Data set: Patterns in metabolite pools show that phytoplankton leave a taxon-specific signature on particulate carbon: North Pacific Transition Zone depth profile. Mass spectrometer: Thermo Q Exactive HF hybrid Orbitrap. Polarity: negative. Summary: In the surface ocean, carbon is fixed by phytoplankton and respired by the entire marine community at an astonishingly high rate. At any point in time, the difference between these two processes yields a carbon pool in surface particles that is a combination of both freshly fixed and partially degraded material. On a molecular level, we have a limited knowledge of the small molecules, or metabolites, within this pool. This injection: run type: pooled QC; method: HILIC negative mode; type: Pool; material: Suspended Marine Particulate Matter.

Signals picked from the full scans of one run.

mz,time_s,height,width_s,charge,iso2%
128.035,402,8.4e4,12,-,-
170.996,403,4.8e5,65,-,-
135.030,403,3.2e5,23,-,-
117.055,403,1.1e5,7,-,-
238.128,403,1.3e5,16,-,-
226.109,403,9.4e4,13,-,-
100.985,404,1.7e5,46,-,-
157.050,406,1.8e5,80,-,-
61.009,406,1.6e5,8,-,-
138.019,409,9.5e4,5,-,-
61.998,410,2.0e5,16,-,-
152.002,411,2.0e5,12,-,-
171.066,411,1.8e5,12,-,-
129.055,411,1.3e5,13,-,-
283.131,412,4.2e5,16,-,-
61.027,412,3.2e5,20,-,-
60.974,412,1.9e5,15,-,-
172.957,412,1.4e5,22,-,-
127.896,412,1.3e5,5,-,-
169.098,413,4.2e5,42,-,-
256.087,413,3.1e5,33,-,-
80.916,413,1.1e5,6,-,-
164.035,414,1.5e5,14,-,-
60.973,415,1.5e5,33,-,-
61.005,415,1.4e5,9,-,-
355.099,416,9.7e4,10,-,-
126.030,416,9.7e4,5,-,-
124.051,417,1.9e5,24,-,-
60.957,418,3.6e5,73,-,-
227.523,418,2.3e5,41,-,-
92.024,418,1.4e5,5,-,-
110.035,418,1.3e5,9,-,-
134.035,418,1.1e5,9,-,-
74.993,419,4.6e5,30,-,-
68.013,419,1.9e5,5,-,-
119.034,420,1.5e5,10,-,-
107.933,420,1.2e5,8,-,-
76.969,421,3.1e5,132,-,-
140.071,421,1.2e5,9,-,-
112.998,421,1.3e5,30,-,-
